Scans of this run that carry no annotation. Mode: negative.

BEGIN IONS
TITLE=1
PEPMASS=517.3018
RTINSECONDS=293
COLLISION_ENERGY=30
59.014 999
61.989 492
255.233 361
467.057 316
END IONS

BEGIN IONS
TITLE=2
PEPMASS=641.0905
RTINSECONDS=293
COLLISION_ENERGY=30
255.235 999
421.104 585
94.997 558
563.176 514
605.794 404
81.981 377
END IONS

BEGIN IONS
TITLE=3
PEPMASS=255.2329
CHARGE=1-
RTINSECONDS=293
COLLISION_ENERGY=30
255.233 999
255.304 8
255.164 7
END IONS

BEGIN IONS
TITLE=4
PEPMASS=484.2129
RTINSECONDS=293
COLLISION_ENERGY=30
255.234 999
59.014 926
61.988 239
428.511 149
484.215 131
101.034 127
END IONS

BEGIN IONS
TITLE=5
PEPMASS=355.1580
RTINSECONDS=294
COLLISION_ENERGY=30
355.159 999
116.929 700
59.014 337
57.035 228
146.162 179
END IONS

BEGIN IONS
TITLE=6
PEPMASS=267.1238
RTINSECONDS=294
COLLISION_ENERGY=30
70.227 999
72.745 933
79.556 913
238.325 908
56.377 871
94.289 818
69.467 794
END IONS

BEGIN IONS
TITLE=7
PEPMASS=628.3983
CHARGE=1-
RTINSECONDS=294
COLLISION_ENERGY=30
255.233 999
256.238 284
83.050 238
181.086 203
194.114 186
131.978 160
END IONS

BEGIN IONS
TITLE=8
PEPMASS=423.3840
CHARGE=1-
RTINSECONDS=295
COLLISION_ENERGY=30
423.386 999
61.988 91
266.931 36
113.147 35
412.294 35
END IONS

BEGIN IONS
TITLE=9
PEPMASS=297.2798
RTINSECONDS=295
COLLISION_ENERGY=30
297.281 999
229.009 88
END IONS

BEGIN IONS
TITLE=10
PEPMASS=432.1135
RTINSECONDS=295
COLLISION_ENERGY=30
255.234 999
59.014 968
400.126 917
61.988 536
87.009 358
401.122 293
327.002 269
END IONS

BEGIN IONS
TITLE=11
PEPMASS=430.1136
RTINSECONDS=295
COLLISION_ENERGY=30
59.014 999
398.125 619
174.027 136
141.120 134
END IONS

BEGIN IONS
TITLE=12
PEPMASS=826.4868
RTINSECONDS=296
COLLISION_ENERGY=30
281.249 999
180.546 377
372.049 331
152.126 311
END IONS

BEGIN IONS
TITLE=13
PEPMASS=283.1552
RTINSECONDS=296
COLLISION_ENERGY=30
239.165 999
83.050 767
283.158 657
97.066 629
99.046 584
269.043 583
END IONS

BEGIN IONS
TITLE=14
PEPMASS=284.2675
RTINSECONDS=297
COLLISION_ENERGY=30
59.014 999
207.165 594
224.918 570
243.238 522
END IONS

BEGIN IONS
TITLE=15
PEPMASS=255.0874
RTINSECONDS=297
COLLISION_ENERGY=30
255.233 999
255.205 25
END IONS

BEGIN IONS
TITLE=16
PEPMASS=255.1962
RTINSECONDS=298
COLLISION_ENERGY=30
255.233 999
255.204 29
255.162 8
255.304 7
255.287 6
END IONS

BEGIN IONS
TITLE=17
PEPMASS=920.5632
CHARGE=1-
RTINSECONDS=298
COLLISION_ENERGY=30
305.249 999
319.229 310
303.233 225
301.218 215
168.044 125
224.070 102
315.199 102
460.922 79
582.174 78
317.211 74
END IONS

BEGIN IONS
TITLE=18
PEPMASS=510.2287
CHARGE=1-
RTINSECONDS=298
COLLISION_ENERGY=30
281.248 999
59.014 703
61.988 454
354.373 137
END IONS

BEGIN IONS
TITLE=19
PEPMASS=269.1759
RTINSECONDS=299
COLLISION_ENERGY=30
269.177 999
119.072 453
END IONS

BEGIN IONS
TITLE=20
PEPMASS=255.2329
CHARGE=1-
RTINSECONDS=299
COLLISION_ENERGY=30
255.233 999
255.201 38
255.162 8
255.303 7
255.287 6
END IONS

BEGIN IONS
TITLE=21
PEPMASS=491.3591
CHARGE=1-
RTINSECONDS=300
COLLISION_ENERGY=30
59.014 999
61.988 381
283.263 180
87.008 166
417.308 160
60.044 149
END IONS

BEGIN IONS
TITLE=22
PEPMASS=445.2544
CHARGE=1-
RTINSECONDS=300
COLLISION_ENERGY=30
59.014 999
87.009 738
61.989 685
119.835 566
437.145 494
80.089 466
99.046 455
END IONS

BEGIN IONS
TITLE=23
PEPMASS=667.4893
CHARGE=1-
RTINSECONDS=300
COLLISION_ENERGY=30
281.249 999
363.251 450
585.484 290
282.253 86
341.873 64
214.196 60
234.755 58
149.058 57
379.331 56
91.999 54
END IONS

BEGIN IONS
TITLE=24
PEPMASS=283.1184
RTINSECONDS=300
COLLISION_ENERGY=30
282.252 999
283.256 360
283.191 6
282.334 5
END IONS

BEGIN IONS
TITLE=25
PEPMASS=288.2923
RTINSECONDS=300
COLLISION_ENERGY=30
59.014 999
288.292 204
227.973 134
203.973 111
185.963 59
228.979 56
170.006 30
61.989 28
113.061 27
96.057 26
END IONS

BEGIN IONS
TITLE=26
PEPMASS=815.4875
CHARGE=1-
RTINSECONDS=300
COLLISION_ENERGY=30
269.249 999
675.732 757
281.246 756
174.197 724
END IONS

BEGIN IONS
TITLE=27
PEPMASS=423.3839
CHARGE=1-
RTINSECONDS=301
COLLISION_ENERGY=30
423.385 999
61.988 29
59.014 27
159.075 23
146.929 23
81.053 22
END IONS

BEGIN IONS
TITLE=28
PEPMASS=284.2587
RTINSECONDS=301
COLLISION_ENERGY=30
67.363 999
70.293 996
END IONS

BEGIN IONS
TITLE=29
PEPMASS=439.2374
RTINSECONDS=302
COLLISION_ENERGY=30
439.234 999
59.014 261
74.106 257
61.988 216
END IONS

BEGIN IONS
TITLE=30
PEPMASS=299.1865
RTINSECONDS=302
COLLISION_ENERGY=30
299.189 999
59.014 910
217.003 816
87.009 761
59.950 343
END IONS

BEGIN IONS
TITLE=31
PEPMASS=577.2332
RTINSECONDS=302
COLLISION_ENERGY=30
561.201 999
493.142 551
577.232 380
97.066 331
87.008 323
61.988 254
END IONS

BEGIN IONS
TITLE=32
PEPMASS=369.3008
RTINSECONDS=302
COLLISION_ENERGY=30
369.304 999
59.014 851
351.292 520
163.945 487
175.155 469
END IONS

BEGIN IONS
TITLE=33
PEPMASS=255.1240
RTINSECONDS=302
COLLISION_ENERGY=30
255.233 999
255.201 39
255.162 8
255.304 7
255.287 5
END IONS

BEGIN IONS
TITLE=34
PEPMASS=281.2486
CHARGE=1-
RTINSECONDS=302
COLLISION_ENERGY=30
281.249 999
281.330 7
281.168 6
281.311 5
END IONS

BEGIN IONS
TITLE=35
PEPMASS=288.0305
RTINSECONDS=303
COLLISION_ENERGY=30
59.014 999
227.974 155
203.974 124
185.962 50
228.979 36
END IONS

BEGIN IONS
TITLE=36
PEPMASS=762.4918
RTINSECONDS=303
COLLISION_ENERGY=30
255.234 999
291.197 468
415.844 323
309.206 321
499.561 313
END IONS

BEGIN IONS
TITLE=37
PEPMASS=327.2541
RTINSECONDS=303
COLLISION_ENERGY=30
327.258 999
59.014 610
309.242 214
189.004 210
57.043 194
167.836 194
END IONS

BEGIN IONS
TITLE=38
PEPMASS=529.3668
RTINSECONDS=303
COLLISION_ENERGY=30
59.014 999
277.123 886
87.009 552
360.801 516
END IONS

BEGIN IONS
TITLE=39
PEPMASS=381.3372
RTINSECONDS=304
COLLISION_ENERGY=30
381.339 999
217.005 174
END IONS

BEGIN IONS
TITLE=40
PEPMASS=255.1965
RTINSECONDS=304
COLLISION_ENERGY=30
255.233 999
255.200 49
255.162 10
255.287 6
255.301 5
END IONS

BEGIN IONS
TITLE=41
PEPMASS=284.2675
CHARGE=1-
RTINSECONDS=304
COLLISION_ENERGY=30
284.268 999
59.014 65
121.030 62
87.009 59
157.841 52
265.290 50
179.987 47
END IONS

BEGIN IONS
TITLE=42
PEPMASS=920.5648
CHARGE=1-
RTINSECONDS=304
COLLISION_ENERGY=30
305.248 999
319.229 508
303.235 331
315.197 247
301.219 232
168.043 200
667.935 154
304.243 146
244.809 146
207.073 138
END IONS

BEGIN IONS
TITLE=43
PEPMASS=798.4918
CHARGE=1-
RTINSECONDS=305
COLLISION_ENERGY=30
269.249 999
798.503 868
279.235 463
89.952 372
382.858 368
91.966 362
155.171 325
90.860 319
401.885 319
130.105 310
END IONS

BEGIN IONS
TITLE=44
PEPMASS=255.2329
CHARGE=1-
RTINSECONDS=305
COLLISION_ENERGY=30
255.233 999
255.200 44
255.162 7
255.303 7
255.287 6
END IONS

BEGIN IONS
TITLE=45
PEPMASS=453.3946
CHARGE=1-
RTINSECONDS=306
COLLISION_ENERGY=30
453.399 999
59.014 83
226.879 80
131.842 76
END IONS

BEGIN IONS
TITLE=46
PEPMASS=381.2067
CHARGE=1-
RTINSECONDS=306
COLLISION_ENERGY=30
381.208 999
217.003 160
51.954 105
315.115 92
END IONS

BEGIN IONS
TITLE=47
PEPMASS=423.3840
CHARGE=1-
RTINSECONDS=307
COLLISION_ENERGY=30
423.385 999
59.014 42
280.266 37
84.299 36
80.152 35
56.387 35
END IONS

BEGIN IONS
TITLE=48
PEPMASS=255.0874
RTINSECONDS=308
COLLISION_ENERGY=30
255.233 999
255.200 45
255.162 10
END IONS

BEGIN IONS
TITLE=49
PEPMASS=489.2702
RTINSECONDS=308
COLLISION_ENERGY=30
59.014 999
283.264 549
87.009 540
99.937 342
187.179 300
END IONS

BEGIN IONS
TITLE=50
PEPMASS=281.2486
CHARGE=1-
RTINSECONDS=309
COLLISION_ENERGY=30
281.249 999
281.330 7
281.169 7
END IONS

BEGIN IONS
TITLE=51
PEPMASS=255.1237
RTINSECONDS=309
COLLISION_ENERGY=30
255.233 999
255.200 41
255.163 7
END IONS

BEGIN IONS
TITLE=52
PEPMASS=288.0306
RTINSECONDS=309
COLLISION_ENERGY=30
59.014 999
227.973 147
203.974 111
185.963 69
233.087 28
END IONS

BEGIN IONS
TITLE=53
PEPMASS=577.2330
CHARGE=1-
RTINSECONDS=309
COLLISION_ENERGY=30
561.201 999
493.138 757
87.009 304
70.048 289
109.906 283
150.895 275
100.934 264
533.490 253
113.034 250
END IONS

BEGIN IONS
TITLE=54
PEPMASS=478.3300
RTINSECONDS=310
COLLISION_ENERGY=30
61.988 999
478.326 763
59.014 500
196.038 460
401.775 381
194.802 377
317.899 360
END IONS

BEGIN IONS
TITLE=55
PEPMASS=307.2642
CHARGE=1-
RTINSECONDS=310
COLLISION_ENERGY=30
307.264 999
307.357 7
307.171 6
307.192 6
END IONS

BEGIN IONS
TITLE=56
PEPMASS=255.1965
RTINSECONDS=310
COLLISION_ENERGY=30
255.233 999
255.200 48
255.162 9
END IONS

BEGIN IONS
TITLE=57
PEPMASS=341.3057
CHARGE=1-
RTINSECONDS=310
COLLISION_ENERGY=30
341.311 999
59.014 492
87.009 338
281.250 320
295.301 258
259.119 206
52.959 165
END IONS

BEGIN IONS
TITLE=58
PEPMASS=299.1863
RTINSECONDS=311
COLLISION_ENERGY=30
217.004 999
299.190 916
59.014 819
87.009 523
266.814 347
276.094 333
289.700 327
END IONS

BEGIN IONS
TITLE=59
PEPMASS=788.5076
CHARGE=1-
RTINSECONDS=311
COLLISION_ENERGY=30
281.247 999
291.199 631
209.119 329
309.208 294
140.012 265
100.934 201
263.973 185
116.112 172
END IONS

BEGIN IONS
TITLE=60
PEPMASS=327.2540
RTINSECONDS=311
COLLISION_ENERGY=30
327.256 999
59.014 502
108.118 264
87.009 258
99.045 241
160.825 210
97.091 209
END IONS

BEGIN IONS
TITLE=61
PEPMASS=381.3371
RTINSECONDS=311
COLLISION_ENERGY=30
381.342 999
217.003 290
161.833 185
68.090 147
END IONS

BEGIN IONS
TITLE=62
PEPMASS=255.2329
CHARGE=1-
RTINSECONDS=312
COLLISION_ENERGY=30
255.233 999
255.200 48
255.161 7
255.303 7
255.287 6
END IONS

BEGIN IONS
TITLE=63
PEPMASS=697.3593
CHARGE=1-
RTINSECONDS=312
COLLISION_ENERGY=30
159.085 999
160.087 25
113.962 23
175.738 23
END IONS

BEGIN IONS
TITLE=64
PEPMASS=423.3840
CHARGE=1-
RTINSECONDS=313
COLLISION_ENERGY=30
423.386 999
128.014 48
52.819 48
78.136 46
END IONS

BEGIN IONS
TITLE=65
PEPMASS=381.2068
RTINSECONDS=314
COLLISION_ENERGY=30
381.207 999
217.004 477
210.081 199
109.948 179
END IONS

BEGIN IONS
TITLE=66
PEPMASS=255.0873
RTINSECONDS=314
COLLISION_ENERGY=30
255.233 999
255.199 49
255.163 7
END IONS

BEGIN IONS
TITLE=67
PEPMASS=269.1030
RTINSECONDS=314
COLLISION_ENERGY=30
191.045 999
END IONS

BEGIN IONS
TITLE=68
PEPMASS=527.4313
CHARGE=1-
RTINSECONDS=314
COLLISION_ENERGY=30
527.432 999
59.014 96
352.149 49
257.980 48
138.063 48
END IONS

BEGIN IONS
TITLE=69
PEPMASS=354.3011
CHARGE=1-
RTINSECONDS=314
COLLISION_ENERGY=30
96.535 999
67.346 927
57.656 899
77.676 869
END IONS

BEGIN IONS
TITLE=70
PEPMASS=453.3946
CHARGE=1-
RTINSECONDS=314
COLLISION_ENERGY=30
453.399 999
59.014 199
161.852 139
END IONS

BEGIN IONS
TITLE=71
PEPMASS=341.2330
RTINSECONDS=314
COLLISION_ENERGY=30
59.014 999
341.236 802
308.641 405
225.356 405
116.417 390
80.566 389
201.476 363
200.402 361
END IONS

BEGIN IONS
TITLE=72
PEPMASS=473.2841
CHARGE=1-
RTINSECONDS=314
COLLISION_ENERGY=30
473.281 999
59.014 367
87.009 176
437.855 88
124.829 87
END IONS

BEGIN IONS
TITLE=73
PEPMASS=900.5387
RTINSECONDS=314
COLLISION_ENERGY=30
301.218 999
317.215 525
681.826 401
630.387 390
238.787 327
END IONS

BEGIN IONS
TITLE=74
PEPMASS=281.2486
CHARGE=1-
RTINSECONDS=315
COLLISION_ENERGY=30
281.249 999
281.330 7
281.169 6
281.312 5
END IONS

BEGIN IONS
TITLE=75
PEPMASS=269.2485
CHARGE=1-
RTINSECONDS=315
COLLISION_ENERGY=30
269.249 999
269.220 33
269.324 8
269.173 7
END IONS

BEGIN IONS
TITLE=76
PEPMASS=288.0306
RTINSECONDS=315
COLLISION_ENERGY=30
59.014 999
227.973 186
203.974 110
185.962 70
END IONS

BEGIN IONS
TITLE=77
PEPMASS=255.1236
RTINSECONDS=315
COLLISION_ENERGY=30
255.233 999
255.200 45
255.161 9
255.088 6
END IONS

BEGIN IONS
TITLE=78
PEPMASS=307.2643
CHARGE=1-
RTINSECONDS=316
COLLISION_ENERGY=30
307.264 999
307.357 7
307.191 6
307.171 5
END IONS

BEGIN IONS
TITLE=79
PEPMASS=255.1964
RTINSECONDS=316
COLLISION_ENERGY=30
255.233 999
255.199 59
255.161 9
255.124 7
END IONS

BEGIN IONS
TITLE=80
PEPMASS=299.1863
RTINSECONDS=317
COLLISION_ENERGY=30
59.014 999
217.004 985
87.009 812
182.209 417
205.983 407
201.033 309
END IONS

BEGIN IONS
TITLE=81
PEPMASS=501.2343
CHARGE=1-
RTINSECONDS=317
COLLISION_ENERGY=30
501.236 999
59.014 628
431.151 304
61.989 256
END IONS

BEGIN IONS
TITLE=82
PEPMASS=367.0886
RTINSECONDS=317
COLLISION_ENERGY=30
367.089 999
269.248 347
54.013 160
269.840 154
END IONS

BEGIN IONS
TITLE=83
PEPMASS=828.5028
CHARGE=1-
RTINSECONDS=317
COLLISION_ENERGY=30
283.265 999
607.873 626
702.844 594
301.676 586
301.218 584
225.198 567
344.032 511
END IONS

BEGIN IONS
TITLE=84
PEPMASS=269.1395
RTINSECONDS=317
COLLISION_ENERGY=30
269.249 999
269.325 8
269.310 7
269.172 6
END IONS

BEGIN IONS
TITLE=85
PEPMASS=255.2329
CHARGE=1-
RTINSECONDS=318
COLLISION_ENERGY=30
255.233 999
173.046 5
END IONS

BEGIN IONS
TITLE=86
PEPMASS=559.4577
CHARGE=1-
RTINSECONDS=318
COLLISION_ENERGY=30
61.988 999
107.002 761
313.279 739
268.890 707
269.249 705
179.228 626
391.780 616
END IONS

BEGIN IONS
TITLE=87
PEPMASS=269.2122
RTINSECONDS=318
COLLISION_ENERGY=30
269.249 999
269.324 7
269.172 6
END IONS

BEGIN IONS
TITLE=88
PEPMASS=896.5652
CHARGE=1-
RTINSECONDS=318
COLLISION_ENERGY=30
281.248 999
279.234 727
100.934 240
364.367 233
452.428 222
364.932 205
END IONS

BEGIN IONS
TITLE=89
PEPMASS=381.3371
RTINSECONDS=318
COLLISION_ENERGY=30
381.340 999
217.005 248
273.888 140
185.196 128
152.004 122
END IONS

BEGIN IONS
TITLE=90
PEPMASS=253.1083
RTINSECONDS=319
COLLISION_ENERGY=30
209.156 999
118.520 223
END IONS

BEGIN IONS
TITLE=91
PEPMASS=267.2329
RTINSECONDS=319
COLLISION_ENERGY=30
267.233 999
87.008 39
137.095 35
END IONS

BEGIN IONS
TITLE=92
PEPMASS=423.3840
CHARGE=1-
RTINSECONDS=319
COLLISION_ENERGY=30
423.387 999
61.988 96
358.350 86
109.137 78
END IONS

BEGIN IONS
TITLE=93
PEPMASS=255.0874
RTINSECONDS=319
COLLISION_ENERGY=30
255.233 999
255.199 57
255.163 7
END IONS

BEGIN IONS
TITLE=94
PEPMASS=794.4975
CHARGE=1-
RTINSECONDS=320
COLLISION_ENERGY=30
794.503 999
279.235 574
281.248 516
464.318 472
254.057 446
545.283 431
311.366 426
232.168 405
END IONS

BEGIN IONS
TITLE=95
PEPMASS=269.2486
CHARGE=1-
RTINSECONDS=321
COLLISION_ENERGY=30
269.249 999
269.172 7
269.324 7
END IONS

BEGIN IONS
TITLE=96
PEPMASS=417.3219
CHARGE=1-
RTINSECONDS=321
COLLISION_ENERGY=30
59.014 999
END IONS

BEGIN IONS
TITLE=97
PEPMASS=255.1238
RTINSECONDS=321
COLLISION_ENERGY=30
255.123 999
173.046 728
END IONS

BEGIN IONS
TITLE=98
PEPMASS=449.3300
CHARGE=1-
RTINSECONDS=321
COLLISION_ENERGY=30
269.250 999
61.989 240
87.009 186
59.014 174
END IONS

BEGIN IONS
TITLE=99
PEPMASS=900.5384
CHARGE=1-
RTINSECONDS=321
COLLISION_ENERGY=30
301.218 999
241.012 590
152.995 267
599.267 266
437.211 210
303.233 201
257.231 138
140.042 129
223.004 117
END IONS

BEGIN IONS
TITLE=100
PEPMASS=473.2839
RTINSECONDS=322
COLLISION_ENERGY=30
473.282 999
59.014 375
87.009 95
424.249 82
57.035 73
END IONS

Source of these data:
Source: Caenorhabditis elegans
Mass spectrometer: Thermo Orbitrap ID-X Tribrid
Sample: medium: NGM plates with OP50, 51 mM NaCl; time: day 1 adult; material: whole worms (day 1 adults); method: negative mode lipidomics, C18; genotype: wild type; chromatography: Reversed phase; Thermo Accucore Vanquish C18+ UHPLC (100 x 2.1mm, 1.5um)
Study: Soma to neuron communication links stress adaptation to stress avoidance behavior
